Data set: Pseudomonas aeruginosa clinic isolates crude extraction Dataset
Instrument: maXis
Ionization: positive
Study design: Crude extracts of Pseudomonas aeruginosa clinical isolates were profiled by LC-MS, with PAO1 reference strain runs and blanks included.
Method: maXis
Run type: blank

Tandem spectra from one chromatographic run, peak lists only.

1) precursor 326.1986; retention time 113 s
213.117:100 116.067:65 214.122:29 266.077:18 207.067:15 265.028:15 283.051:15 96.104:12 194.951:12 209.127:12 175.826:12 98.063:12 128.971:12 232.926:12

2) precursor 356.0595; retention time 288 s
253.037:100 207.048:83 255.037:50 244.030:40 273.047:32 225.059:27 309.012:27 219.013:25 262.042:25 244.140:23 237.025:19 260.900:18 181.068:18 299.031:16

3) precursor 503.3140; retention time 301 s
244.163:100 260.157:66 242.146:22 245.167:16 261.163:10 258.142:7 243.149:6 246.143:4 259.146:4 257.123:3 262.163:3 294.038:3 473.267:2 164.964:2

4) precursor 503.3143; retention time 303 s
244.163:100 260.157:70 242.146:24 245.166:16 261.160:15 258.143:13 246.143:10 259.144:5 243.152:5 247.147:3 339.213:3 444.161:2 131.000:2 209.901:2

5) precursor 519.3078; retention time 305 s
260.158:100 261.162:18 258.141:12 244.166:4 262.163:3 259.139:3 183.146:2 229.151:2 160.063:2 376.461:2 276.154:2 183.019:1 257.927:1 517.247:1

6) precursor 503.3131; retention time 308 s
244.163:100 260.157:58 245.165:21 242.148:20 261.159:9 258.141:5 243.151:5 259.146:3 159.063:2 246.167:2 257.158:1 262.166:1 264.133:1 202.915:1

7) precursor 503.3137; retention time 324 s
244.163:100 260.157:94 245.166:19 261.160:17 242.146:8 243.148:2 262.160:2 159.060:2 243.753:2 246.166:2 244.255:1 260.200:1 244.130:1 229.894:1

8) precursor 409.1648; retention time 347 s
409.164:100 339.208:33 321.201:32 357.225:21 340.213:17 370.871:17 352.863:17 368.874:15 302.167:14 341.222:13 274.134:12 292.900:12 322.209:11 274.890:10

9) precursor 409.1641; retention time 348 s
409.164:100 339.213:28 321.201:23 274.884:14 352.855:13 357.222:12 322.210:11 302.166:9 300.147:8 322.301:8 175.059:8 370.874:7 215.045:7 116.947:7

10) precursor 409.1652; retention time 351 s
409.164:100 321.205:17 339.212:15 368.882:8 334.857:7 358.937:6 370.876:6 312.860:6 331.212:5 301.935:5 365.199:5 368.985:5 299.186:5 235.117:5

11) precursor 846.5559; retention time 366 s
288.188:100 272.193:43 289.191:18 273.196:16 270.176:11 807.975:8 290.195:6 271.178:5 284.194:4 286.179:3 158.046:3 654.208:3 105.847:3 270.114:3

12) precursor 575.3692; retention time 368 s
288.188:100 289.192:25 286.175:17 301.193:9 272.190:8 298.210:6 287.172:6 300.185:6 270.180:5 284.189:5 274.185:5 527.321:4 129.052:4 291.068:4

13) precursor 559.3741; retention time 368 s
272.193:100 288.187:79 270.178:43 286.173:20 271.180:17 273.196:16 289.192:13 274.172:11 298.209:9 284.192:6 287.175:4 299.209:3 272.157:3 285.202:3

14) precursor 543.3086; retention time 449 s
540.353:100 541.351:66 525.298:65 286.171:58 541.324:54 411.198:46 395.473:38 523.315:32 526.299:32 258.140:29 451.484:27 395.265:26 260.158:25 383.165:25

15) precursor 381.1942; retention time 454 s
211.124:100 255.121:72 297.127:71 271.111:70 296.865:64 212.127:61 193.081:57 245.023:57 129.051:54 204.021:47 238.119:42 319.282:41 166.031:39 185.008:39

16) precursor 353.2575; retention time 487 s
116.990:100 320.260:100 270.912:96 295.185:96 350.285:93 210.955:89 71.927:87 321.200:83 101.037:82 159.060:82 185.016:82 281.173:82 219.165:80 230.921:80

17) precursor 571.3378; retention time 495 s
535.316:100 286.172:95 553.322:69 288.191:65 266.143:52 314.204:45 270.176:39 268.164:39 242.143:39 296.194:38 284.150:37 551.346:34 568.380:28 244.163:27

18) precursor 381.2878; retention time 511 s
313.197:100 295.188:74 331.208:70 112.022:41 223.044:39 341.225:36 332.206:33 314.199:31 296.189:31 130.998:28 359.251:28 260.152:24 360.239:24 149.128:20

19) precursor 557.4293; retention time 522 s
378.279:100 378.782:56 379.278:24 555.345:8 245.152:8 260.156:6 380.280:6 387.286:6 380.775:5 539.355:5 284.156:5 270.177:5 554.403:5 378.378:5

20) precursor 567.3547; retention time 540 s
277.170:100 327.150:62 286.173:39 278.169:34 270.178:32 226.944:31 288.189:28 244.163:27 272.192:26 279.181:22 314.200:16 328.155:16 271.183:15 273.196:15

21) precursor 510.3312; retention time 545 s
510.332:100 188.096:9 359.234:6 341.238:5 323.221:5 102.069:5 331.266:5 508.355:4 326.156:4 310.173:4 305.246:4 370.178:4 343.151:4 297.153:4

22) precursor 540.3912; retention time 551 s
286.173:100 287.176:37 288.183:19 260.155:18 258.142:12 179.066:10 284.158:6 236.120:5 442.486:5 222.111:4 230.751:4 285.012:4 145.071:4 188.121:4

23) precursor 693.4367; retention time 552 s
693.438:100 227.122:10 505.335:10 437.202:9 288.917:8 363.192:7 260.152:6 97.082:6 240.235:6 349.236:6 413.159:6 552.485:6 396.013:6 417.306:6

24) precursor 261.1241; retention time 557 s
175.057:100 176.062:24 188.066:15 261.125:12 177.062:10 133.050:10 172.069:10 147.062:10 189.073:9 146.051:8 93.865:6 161.043:6 155.808:6 59.062:6

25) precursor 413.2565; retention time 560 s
301.131:100 189.011:70 413.254:60 170.998:40 302.135:26 172.002:18 46.948:17 162.054:14 119.010:13 279.694:13 323.216:12 65.930:12 188.067:12 191.019:12

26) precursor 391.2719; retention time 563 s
149.019:100 391.275:16 167.030:15 147.078:13 184.881:13 299.159:12 369.202:12 150.021:12 278.000:12 254.242:11 219.165:11 190.047:10 121.024:10 279.149:10

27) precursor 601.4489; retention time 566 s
601.450:100 286.172:12 314.200:9 451.226:9 153.092:8 329.241:8 552.995:8 545.848:7 183.213:7 415.856:7 584.383:7 582.467:7 276.154:7 239.083:6

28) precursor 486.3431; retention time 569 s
486.343:100 374.220:52 375.220:14 376.225:14 368.809:13 299.727:12 452.718:12 307.079:11 447.297:11 185.208:11 288.971:11 319.260:10 299.190:10 321.043:10

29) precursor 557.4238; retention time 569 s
557.425:100 308.898:26 260.159:21 274.172:21 554.404:21 554.527:18 330.877:16 554.866:15 288.189:14 286.170:13 302.163:12 555.341:12 242.119:12 261.157:12

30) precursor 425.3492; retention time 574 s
425.347:100 222.901:20 240.908:15 342.837:13 220.927:12 242.909:10 377.805:8 175.057:8 228.972:8 346.065:8 296.190:7 193.031:7 390.243:7 186.051:7

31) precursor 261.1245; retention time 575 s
175.058:100 147.064:36 188.065:24 146.055:18 176.061:17 261.125:14 144.044:10 189.069:9 159.059:9 175.908:9 246.112:7 134.057:7 219.095:7 220.109:7

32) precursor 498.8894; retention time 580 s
158.959:100 226.944:70 496.303:29 240.134:24 260.156:24 496.823:24 480.353:21 261.159:19 287.027:16 191.053:16 322.858:16 276.150:15 324.212:15 257.174:15

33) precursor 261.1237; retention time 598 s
175.058:100 176.063:38 147.064:23 261.122:20 233.103:18 146.056:18 190.078:12 188.066:12 172.075:12 189.073:12 148.071:11 186.092:10 234.114:9 125.144:9

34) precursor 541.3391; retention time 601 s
541.338:100 286.172:6 539.412:5 329.167:4 373.157:4 374.165:4 288.038:3 282.170:3 338.832:3 245.165:3 132.984:3 287.175:3 335.155:3 523.410:3

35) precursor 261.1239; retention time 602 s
175.057:100 176.061:36 147.062:27 188.066:23 189.075:16 261.122:13 158.062:12 105.036:11 234.104:10 146.058:10 247.134:10 186.045:9 248.167:9 119.067:9

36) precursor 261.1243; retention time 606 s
175.057:100 176.064:37 261.123:18 187.054:15 189.072:13 147.062:12 131.919:9 161.046:9 159.063:8 117.919:8 83.117:8 133.940:8 184.149:8 223.852:8

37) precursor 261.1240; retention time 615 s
175.058:100 176.060:19 261.126:13 188.065:10 147.063:9 159.065:9 162.057:8 118.062:7 222.120:6 163.962:6 175.955:5 177.061:5 70.965:5 158.051:5

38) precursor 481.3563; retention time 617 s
481.355:100 263.191:61 313.173:27 322.856:12 264.194:10 247.031:8 229.105:7 265.019:7 302.848:7 440.324:7 479.090:6 109.095:6 343.209:6 465.113:6

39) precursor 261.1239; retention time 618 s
175.058:100 189.072:23 261.125:22 146.057:18 147.063:16 188.067:15 175.026:15 245.113:12 176.062:11 108.001:8 232.104:8 178.147:8 204.095:8 84.050:8

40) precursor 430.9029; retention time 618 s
158.959:100 90.973:19 226.945:18 429.256:10 161.121:9 282.867:8 300.888:8 311.305:8 428.251:8 129.982:8 123.861:7 159.958:7 311.272:7 247.059:6

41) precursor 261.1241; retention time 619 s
175.057:100 147.062:19 188.064:16 176.063:15 189.075:11 187.053:10 173.146:10 159.063:7 174.124:7 190.086:7 141.176:6 176.106:6 255.897:6 113.894:6

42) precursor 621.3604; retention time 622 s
313.172:100 553.374:82 554.379:20 314.175:15 264.191:6 263.189:6 556.381:5 272.194:5 555.378:5 315.176:5 453.099:4 314.265:4 104.996:3 312.712:3

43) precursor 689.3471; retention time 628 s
553.374:100 313.173:94 554.380:41 314.177:14 555.378:12 263.191:9 161.101:8 158.959:5 315.171:5 175.125:5 383.654:4 471.898:4 435.388:4 520.602:4

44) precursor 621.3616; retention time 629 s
313.172:100 553.376:82 554.378:28 272.191:14 270.178:11 314.175:11 315.169:11 244.157:9 619.427:9 555.373:9 212.178:6 287.175:6 619.640:6 216.913:6

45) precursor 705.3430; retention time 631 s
569.371:100 570.373:37 571.371:11 553.369:4 313.174:4 173.073:3 226.946:3 554.384:3 572.382:3 573.373:2 555.383:2 567.884:2 422.956:2 553.505:2

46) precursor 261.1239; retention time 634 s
175.059:100 261.124:25 146.054:17 147.061:16 248.123:15 245.112:11 159.055:11 186.125:11 202.085:10 215.167:10 249.120:10 176.059:9 189.073:9 232.104:9

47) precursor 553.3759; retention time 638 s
313.173:100 314.175:15 553.375:14 263.191:9 312.164:5 286.174:4 551.339:4 315.171:4 260.162:2 265.195:2 270.177:2 551.416:2 149.817:2 316.166:2

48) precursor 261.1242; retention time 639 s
175.057:100 188.064:25 176.059:24 146.055:18 261.128:18 147.060:11 161.046:8 175.136:8 78.875:8 56.024:8 189.081:8 172.075:7 134.080:7 148.058:7

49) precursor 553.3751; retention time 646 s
313.173:100 314.174:23 553.371:23 263.190:10 551.343:8 550.612:6 315.170:6 316.174:6 288.185:5 260.167:5 551.611:4 230.208:4 265.246:4 186.062:3

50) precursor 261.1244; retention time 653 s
175.057:100 188.064:49 261.123:30 248.124:27 146.057:22 147.061:16 186.043:13 161.099:12 163.051:12 164.102:12 45.984:11 120.083:11 159.065:11 184.062:11

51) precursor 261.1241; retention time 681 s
175.058:100 261.125:30 188.067:29 147.063:25 248.125:22 176.064:18 146.052:16 187.056:13 194.085:13 132.040:12 204.078:12 220.165:12 190.079:11 214.118:11

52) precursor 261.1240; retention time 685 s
175.057:100 261.123:71 189.069:60 248.122:39 177.068:37 147.062:35 188.067:32 146.055:28 176.069:26 106.060:25 244.073:24 259.181:23 234.108:22 50.989:21

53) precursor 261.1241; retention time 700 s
175.058:100 261.126:53 147.064:22 189.075:20 188.064:18 176.059:18 248.116:17 172.981:14 218.759:12 55.955:12 143.911:11 158.056:11 147.112:11 258.141:11

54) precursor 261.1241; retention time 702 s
175.057:100 261.123:24 176.063:23 189.072:14 248.126:14 120.043:10 258.925:10 246.124:10 135.100:9 158.056:9 247.134:9 188.064:9 203.238:9 91.100:8

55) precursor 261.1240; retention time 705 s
175.058:100 176.060:36 261.127:35 147.064:31 146.054:25 186.081:25 187.056:24 188.064:21 134.053:15 190.077:15 47.970:14 118.064:14 245.110:14 246.106:14

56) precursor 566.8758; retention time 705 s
226.946:100 158.959:32 227.947:12 220.915:3 449.242:2 126.113:2 221.240:2 300.195:2 47.025:2 495.807:2 90.972:2 495.396:2 167.974:2 563.348:2

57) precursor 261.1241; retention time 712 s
175.058:100 188.067:15 147.063:14 261.125:13 139.115:12 232.128:11 258.122:11 178.115:10 211.090:9 139.099:9 164.972:9 186.082:8 74.015:8 249.126:8

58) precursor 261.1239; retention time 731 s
175.058:100 261.122:44 188.068:30 176.062:29 147.064:22 247.112:19 143.969:13 174.831:12 232.104:12 175.036:12 237.107:11 148.973:11 246.784:11 148.071:11

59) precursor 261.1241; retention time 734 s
261.122:100 175.059:65 176.058:26 146.054:21 245.118:21 147.064:15 144.932:14 224.951:13 131.938:13 190.085:13 150.165:12 200.097:12 222.126:12 205.100:11

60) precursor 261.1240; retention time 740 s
175.057:100 261.126:26 146.055:22 259.168:13 132.075:13 148.070:13 233.108:12 144.047:12 248.125:12 104.045:11 246.122:11 86.963:11 188.062:11 245.115:11

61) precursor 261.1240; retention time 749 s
175.058:100 261.123:52 146.055:24 188.066:20 147.065:20 148.818:17 245.133:16 244.944:14 248.128:14 246.119:14 247.113:13 234.119:12 189.073:12 65.911:11

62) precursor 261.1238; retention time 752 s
175.057:100 261.122:24 130.062:18 248.126:15 146.056:12 104.908:12 218.083:11 135.054:11 224.745:11 137.026:10 172.184:10 156.064:9 245.116:9 233.100:9

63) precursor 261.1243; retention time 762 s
175.058:100 261.123:28 158.056:14 189.072:12 162.049:12 147.061:12 92.883:10 105.036:9 138.871:8 118.865:8 92.925:8 246.119:8 245.104:8 116.883:7

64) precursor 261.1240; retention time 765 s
175.059:100 176.063:43 261.124:31 146.055:26 189.070:25 188.066:21 248.125:21 181.218:15 130.066:14 254.844:14 67.920:13 203.828:13 100.969:13 249.131:13

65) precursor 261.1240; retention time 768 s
175.058:100 261.125:41 146.058:25 159.063:15 189.075:14 228.217:14 214.156:12 214.121:11 245.103:10 172.072:10 188.064:10 243.076:10 247.107:10 190.068:10

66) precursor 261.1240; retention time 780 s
175.059:100 261.123:89 147.063:63 246.108:29 104.083:27 188.065:26 107.889:26 259.091:26 104.046:25 56.057:25 132.070:24 188.853:24 129.032:23 146.055:21

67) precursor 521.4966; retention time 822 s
507.486:100 498.481:84 480.474:57 451.483:53 442.475:50 516.491:35 395.472:33 424.465:31 433.467:31 425.825:23 271.922:22 196.866:22 444.491:21 428.855:20

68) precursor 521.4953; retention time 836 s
507.481:100 480.477:59 498.480:53 424.470:48 395.466:43 452.474:38 442.974:32 498.987:29 482.513:24 500.780:23 438.789:23 415.041:21 340.353:20 507.987:20
